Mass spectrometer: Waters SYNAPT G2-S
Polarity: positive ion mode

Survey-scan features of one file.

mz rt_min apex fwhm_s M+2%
666.3410 7.76 3.0e3 44 -
638.3244 7.76 2.4e3 51 -
791.3854 7.76 2.4e3 51 -
656.3440 7.76 2.3e3 34 -
630.3132 7.76 2.3e3 42 -
661.6213 7.76 2.2e3 25 -
615.3093 7.76 2.2e3 34 -
676.3442 7.84 7.6e3 34 -
715.3502 7.84 7.5e3 42 -
836.8984 7.84 7.4e3 46 -
707.4978 7.84 7.3e3 21 -
715.6440 7.84 6.7e3 33 -
641.3127 7.84 6.2e3 30 -
834.5779 7.84 5.3e3 39 -
566.2669 7.84 5.2e3 16 -
718.3617 7.84 4.8e3 51 -
832.4097 7.84 3.9e3 75 -
680.7568 7.84 3.8e3 30 -
834.4207 7.84 3.1e3 42 -
684.6301 7.84 2.9e3 42 -
713.7884 7.84 2.5e3 21 -
713.9261 7.84 2.4e3 46 -
673.3508 7.84 2.3e3 51 -
664.3427 7.84 2.2e3 43 -
714.3620 7.84 2.2e3 68 -
715.7878 7.91 6.8e3 42 -
594.9408 7.91 6.3e3 30 -
715.5011 7.91 5.4e3 33 -
834.4103 7.91 4.1e3 56 -
683.3519 7.91 4.0e3 47 -
716.0761 7.91 4.0e3 30 -
719.3492 7.91 3.1e3 33 -
667.3176 7.91 2.7e3 54 -
626.3148 7.91 2.7e3 39 -
831.4123 7.91 2.6e3 26 -
593.3106 7.91 2.5e3 25 -
652.3382 7.91 2.2e3 59 -
646.4791 7.97 4.8e3 21 -
717.3629 7.97 4.5e3 25 -
725.3633 7.97 3.8e3 21 -
754.3866 7.97 3.2e3 30 -
712.3663 7.97 3.0e3 52 -
681.3444 7.97 3.0e3 47 -
167.9171 7.97 1.7e3 89 -
796.3672 7.97 1.6e3 38 -
190.9329 8.05 5.5e3 379 -
688.3400 8.05 4.1e3 46 -
720.3593 8.05 2.6e3 67 -
684.9185 8.05 2.6e3 38 -
777.3978 8.05 2.2e3 72 -
798.9071 8.05 2.2e3 21 -
715.3602 8.11 5.0e3 21 -
834.9191 8.11 4.3e3 33 -
793.7755 8.11 3.7e3 30 -
684.4918 8.11 2.9e3 39 -
706.2173 8.11 2.7e3 21 -
632.3246 8.11 1.8e3 17 -
191.9394 8.11 1.7e3 89 -
793.3763 8.19 7.9e3 38 -
793.1759 8.19 6.6e3 22 -
492.2581 8.19 3.6e3 21 -
827.5372 8.19 3.2e3 43 -
766.3567 8.19 2.8e3 47 -
756.3789 8.19 2.7e3 35 -
687.3332 8.19 2.7e3 26 -
653.3131 8.19 2.4e3 25 -
706.3597 8.19 2.3e3 30 -
776.3643 8.19 1.9e3 38 -
719.3741 8.19 1.5e3 30 -
841.1019 8.26 5.4e3 21 -
641.3269 8.26 2.2e3 30 -
268.9095 8.26 1.5e3 25 -
804.3911 8.34 2.9e3 26 -
656.3136 8.34 2.3e3 37 -
830.3974 8.34 1.6e3 21 -
805.3618 8.34 1.5e3 21 -
832.9088 8.34 1.3e3 25 -
734.3445 8.40 4.3e3 54 -
737.3575 8.40 2.1e3 25 -
700.3523 8.40 2.0e3 35 -
750.3668 8.40 1.9e3 25 -
835.3840 8.40 1.8e3 42 -
716.3327 8.40 1.7e3 33 -
214.9171 8.40 1.4e3 51 -
796.9020 8.46 7.7e3 21 -
545.2702 8.46 3.6e3 26 -
801.3767 8.46 2.5e3 26 -
713.3589 8.46 2.1e3 47 -
806.3975 8.46 1.7e3 47 -
807.3994 8.46 1.7e3 43 -
761.4026 8.46 1.6e3 21 -
827.3447 8.54 5.6e3 30 -
827.1390 8.54 5.0e3 16 -
826.9409 8.54 3.9e3 47 -
840.4017 8.54 3.0e3 51 -
654.3219 8.54 2.9e3 38 -
762.3620 8.54 2.5e3 21 -
707.3331 8.54 2.4e3 21 -
727.3470 8.54 2.4e3 46 -
826.7393 8.54 2.2e3 42 -
834.9089 8.54 1.7e3 26 -
743.3618 8.54 1.7e3 38 -
769.3709 8.54 1.7e3 38 -
760.3869 8.54 1.5e3 25 -
208.9434 8.54 1.4e3 73 -
827.4067 8.54 1.3e3 16 -
821.3884 8.60 4.2e3 17 -
747.3726 8.60 3.9e3 26 -
137.9876 8.60 2.0e3 375 -
816.3628 8.60 1.8e3 51 -
836.9113 8.60 1.5e3 30 -
702.3430 8.60 1.4e3 26 -
793.4025 8.60 1.3e3 30 -
729.3592 8.69 3.3e3 80 -
679.3110 8.69 2.9e3 33 -
770.3796 8.69 2.8e3 21 -
795.3858 8.69 2.6e3 38 -
787.3821 8.69 2.3e3 38 -
755.3753 8.69 2.3e3 42 -
849.4063 8.69 1.9e3 30 -
640.3282 8.69 1.7e3 30 -
588.2956 8.69 1.5e3 51 -
759.3885 8.75 5.0e3 26 -
113.9639 8.75 4.9e3 376 -
721.3557 8.75 2.8e3 63 -
753.3652 8.75 2.2e3 59 -
602.3083 8.75 1.8e3 38 -
714.3475 8.75 1.5e3 47 -
810.3656 8.75 1.5e3 30 -
718.3386 8.75 1.2e3 25 -
229.1405 8.83 4.0e3 26 -
722.0208 8.83 3.7e3 43 -
720.3464 8.83 3.3e3 42 -
848.4163 8.83 1.7e3 30 -
758.3671 8.83 1.7e3 35 -
834.3883 8.83 1.5e3 47 -
802.3925 8.89 2.8e3 21 -
705.3679 8.89 2.5e3 30 -
775.3641 8.89 2.4e3 77 -
308.0902 8.89 2.3e3 30 -
816.3901 8.89 1.9e3 35 -
776.3800 8.89 1.8e3 21 -
807.8281 8.95 7.8e3 12 -
818.4082 8.95 5.2e3 17 -
748.3782 8.95 2.4e3 26 -
741.3567 8.95 2.4e3 51 -
806.6384 8.95 2.0e3 30 -
846.3966 8.95 2.0e3 30 -
195.9118 8.95 1.9e3 370 -
413.2640 8.95 1.7e3 85 -
725.3454 8.95 1.6e3 89 -
696.3358 8.95 1.6e3 43 -
833.3841 8.95 1.4e3 43 -
790.0234 9.04 6.4e3 17 -
737.3523 9.04 2.3e3 25 -
690.3451 9.04 2.2e3 25 -
711.3463 9.04 2.0e3 22 -
724.3680 9.04 1.9e3 52 -
765.3755 9.04 1.4e3 33 -
702.3613 9.10 2.7e3 30 -
722.3625 9.10 2.5e3 38 -
669.3227 9.10 2.4e3 26 -
769.3872 9.10 2.3e3 73 -
754.0265 9.10 2.3e3 26 -
742.7042 9.10 2.3e3 25 -
823.3779 9.10 2.1e3 25 -
677.3339 9.10 2.1e3 51 -
755.3579 9.10 2.0e3 51 -
738.3623 9.18 3.7e3 54 -
702.3338 9.18 3.0e3 25 -
721.8517 9.18 2.3e3 38 -
739.3521 9.18 2.0e3 56 -
139.9881 9.18 1.9e3 89 -
779.1764 9.18 1.8e3 25 -
813.4105 9.24 6.8e3 17 -
297.0576 9.24 4.3e3 89 -
836.3861 9.24 2.4e3 42 -
268.9099 9.24 1.6e3 35 -
609.3086 9.33 6.9e3 12 -
753.3689 9.33 5.2e3 21 -
301.0743 9.33 2.2e3 326 -
705.3467 9.33 1.9e3 26 -
137.0423 9.33 1.8e3 33 -
805.3740 9.33 1.8e3 30 -
788.3748 9.33 1.7e3 30 -
800.3741 9.33 1.6e3 30 -
136.9722 9.33 1.4e3 51 -
154.9827 9.39 2.6e3 89 -
728.3467 9.39 1.9e3 42 -
753.3534 9.45 3.0e3 30 -
838.4040 9.45 2.7e3 47 -
690.3358 9.45 2.5e3 51 -
725.3599 9.45 2.2e3 30 -
825.3995 9.74 6.9e3 74 -
768.3732 9.83 7.3e3 44 -
826.4083 9.90 6.2e3 53 -
814.7808 10.05 7.8e3 27 -
849.8654 10.11 6.0e3 43 -
814.7378 10.35 7.8e3 43 -
827.6176 10.35 7.1e3 26 -
834.6120 10.35 6.4e3 30 -
848.4967 10.62 5.7e3 25 -
849.6420 10.62 5.5e3 27 -
830.8657 10.62 5.1e3 60 -
781.2980 10.62 4.9e3 52 -
844.5936 10.62 3.9e3 18 -
844.4484 10.62 3.4e3 27 -
835.4072 10.71 6.4e3 48 -
826.8775 10.77 7.3e3 48 -
848.8195 10.77 5.0e3 48 -
838.5494 10.77 3.9e3 39 -
849.4501 10.77 3.6e3 65 -
366.1376 10.98 7.5e3 30 -
828.2274 10.98 5.4e3 30 -
837.8775 10.98 4.8e3 39 -
814.1954 10.98 4.4e3 43 -
844.4921 10.98 4.0e3 39 -
204.0859 10.98 4.0e3 16 -
842.2095 10.98 3.6e3 39 -
840.3237 10.98 3.5e3 39 -
848.0423 10.98 3.4e3 30 -
417.2790 11.07 7.6e3 21 -
827.0019 11.07 6.1e3 48 -
827.7963 11.07 5.0e3 26 -
848.4233 11.07 5.0e3 34 -
842.0737 11.07 4.4e3 30 -
849.3103 11.07 4.3e3 43 -
805.3413 11.07 4.1e3 39 -
848.0011 11.07 3.8e3 52 -
827.1800 11.07 3.7e3 46 -
841.9498 11.13 3.9e3 39 -
840.4629 11.13 3.3e3 43 -
848.2069 11.13 3.0e3 46 -
173.1322 11.21 7.8e3 43 -
145.1010 11.21 6.7e3 51 -
161.1321 11.21 6.3e3 38 -
826.9273 11.21 5.5e3 21 -
255.2095 11.21 5.5e3 38 -
839.5524 11.21 5.0e3 39 -
792.4288 11.21 4.8e3 43 -
817.8457 11.21 4.1e3 25 -
827.5342 11.21 3.7e3 25 -
846.5455 11.21 3.2e3 46 -
487.3006 11.28 7.6e3 48 -
848.6449 11.28 5.2e3 21 -
840.1096 11.28 3.8e3 34 -
848.9394 11.28 3.6e3 48 -
793.3054 11.28 3.4e3 35 -
826.7905 11.28 3.3e3 30 -
814.8943 11.28 3.2e3 30 -
453.2971 11.36 6.1e3 30 -
849.4065 11.36 4.2e3 34 -
309.2027 11.48 5.8e3 17 -
431.3136 11.57 6.2e3 26 -
375.2122 11.57 6.1e3 69 -
355.1860 11.57 5.5e3 17 -
469.2914 11.57 3.7e3 35 -
829.5413 11.57 2.5e3 17 -
191.1427 11.57 2.5e3 52 -
231.1736 11.57 1.6e3 39 -
532.2986 11.63 4.1e3 30 -
373.1986 11.63 3.3e3 35 -
553.1140 11.63 2.8e3 25 -
272.9357 11.63 1.9e3 52 -
510.3161 11.71 5.5e3 42 -
401.2272 11.71 4.0e3 34 -
219.1375 11.71 3.6e3 25 -
273.1839 11.71 2.6e3 44 -
343.1870 11.71 2.5e3 30 -
177.1637 11.71 1.7e3 60 -
843.6486 11.77 7.6e3 21 -
534.3164 11.77 6.0e3 17 -
416.3240 11.77 5.0e3 17 -
597.3351 11.77 4.9e3 25 -
429.2980 11.77 4.5e3 39 -
456.3164 11.77 4.0e3 30 -
625.3598 11.77 3.8e3 21 -
847.0449 11.77 3.7e3 16 -
331.1873 11.77 3.0e3 39 -
844.2530 11.86 6.5e3 34 -
341.2086 11.86 5.3e3 12 -
623.3121 11.86 5.2e3 51 -
357.2022 11.86 4.6e3 39 -
395.2926 11.86 4.6e3 30 -
253.1942 11.86 4.2e3 55 -
556.2956 11.86 3.0e3 17 -
319.1894 11.86 1.5e3 30 -
584.3306 11.92 7.0e3 30 -
491.1113 11.92 6.8e3 39 -
606.3142 11.92 4.8e3 39 -
469.3282 11.92 3.7e3 30 -
413.2648 11.92 3.7e3 39 -
303.1933 11.92 3.2e3 26 -
441.2960 11.92 2.7e3 35 -
562.3447 11.92 2.6e3 35 -
245.1521 11.92 2.2e3 39 -
423.2878 11.92 2.1e3 21 -
337.2332 11.98 6.2e3 30 -
341.3035 11.98 5.5e3 63 -
133.0643 11.98 3.3e3 51 -
273.0056 11.98 2.7e3 44 -
342.3062 11.98 2.3e3 26 -
379.2971 11.98 1.9e3 30 -
191.1794 11.98 1.8e3 30 -
140.0687 11.98 1.7e3 25 -
217.1580 11.98 1.3e3 39 -
411.2849 12.06 6.5e3 34 -
221.1530 12.06 4.0e3 17 -
196.9748 12.06 3.9e3 44 -
233.1532 12.06 3.1e3 25 -
165.0483 12.06 3.0e3 74 -
226.9855 12.06 2.8e3 35 -
277.1413 12.06 2.0e3 26 -
765.5151 12.06 2.0e3 21 -
214.9673 12.06 1.9e3 30 -
265.1783 12.06 1.8e3 30 -
301.0739 12.06 1.7e3 30 -
560.3309 12.13 5.6e3 21 -
623.3166 12.13 4.5e3 21 -
343.2253 12.13 3.9e3 34 -
819.5083 12.13 3.7e3 44 -
325.2149 12.13 3.2e3 39 -
363.2501 12.13 3.1e3 21 -
249.1835 12.13 3.0e3 35 -
413.1333 12.13 2.8e3 30 -
124.9648 12.13 1.5e3 26 -
481.2305 12.21 6.0e3 17 -
285.2202 12.21 5.4e3 26 -
583.3199 12.21 5.1e3 56 -
221.0807 12.21 4.5e3 55 -
459.2677 12.21 3.1e3 21 -
189.1272 12.21 1.3e3 34 -
339.2495 12.27 6.8e3 17 -
463.3023 12.27 5.4e3 14 -
321.2398 12.27 3.2e3 30 -
239.1786 12.27 2.9e3 34 -
275.1997 12.27 2.7e3 39 -
183.1165 12.27 2.7e3 51 -
359.1670 12.27 1.9e3 47 -
149.1325 12.27 1.8e3 68 -
365.3190 12.36 6.3e3 16 -
409.3113 12.36 6.2e3 21 -
139.9878 12.36 2.6e3 86 -
544.2652 12.48 7.5e3 21 -
287.1994 12.48 4.4e3 34 -
128.0623 12.48 4.1e3 65 -
141.0700 12.48 3.3e3 76 -
129.0696 12.48 3.2e3 56 -
216.0627 12.48 3.0e3 30 -
157.1012 12.48 2.3e3 98 -
197.1316 12.48 1.7e3 72 -
381.3109 12.62 6.6e3 25 -
261.2204 12.62 4.0e3 64 -
809.5736 12.62 2.8e3 30 -
166.0627 12.71 2.8e3 30 -
572.3572 12.71 2.7e3 26 -
329.2468 12.92 4.0e3 52 -
213.1629 12.92 2.4e3 21 -
652.4079 13.06 4.3e3 34 -
808.4913 13.12 3.8e3 60 -
343.2244 13.12 2.6e3 35 -
283.2048 13.12 2.5e3 43 -
802.4737 13.21 5.3e3 42 -
591.3788 13.21 4.8e3 34 -
117.0703 13.21 4.1e3 43 -
703.5707 13.21 2.0e3 34 -
280.0959 13.21 2.0e3 39 -
696.4221 13.27 5.1e3 34 -
404.2450 13.27 3.5e3 18 -
527.8733 13.35 7.2e3 16 -
648.4202 13.35 5.8e3 25 -
161.1324 13.42 7.9e3 34 -
189.1635 13.42 7.6e3 39 -
133.1012 13.42 7.4e3 34 -
201.1634 13.42 7.3e3 39 -
159.1168 13.42 7.3e3 46 -
147.1169 13.42 7.0e3 30 -
743.4595 13.42 6.9e3 43 -
768.4902 13.42 6.5e3 25 -
758.6081 13.42 6.4e3 48 -
171.1168 13.42 6.2e3 39 -
145.1012 13.42 6.2e3 46 -
738.4503 13.42 6.1e3 51 -
121.1013 13.42 5.8e3 56 -
761.4446 13.42 5.8e3 34 -
185.1321 13.42 5.6e3 43 -
215.1787 13.42 4.8e3 48 -
123.1170 13.42 4.3e3 43 -
646.2758 13.42 4.3e3 16 -
550.4281 13.42 3.9e3 21 -
783.4976 13.42 2.8e3 55 -
662.4360 13.48 6.0e3 16 -
759.9911 13.48 2.2e3 25 -
525.3327 13.56 7.9e3 25 -
421.3497 13.56 7.6e3 21 -
679.4350 13.56 6.3e3 18 -
843.6528 13.56 4.6e3 30 -
807.2301 13.62 4.2e3 35 -
807.0119 13.62 2.7e3 30 -
480.3791 13.71 7.7e3 21 -
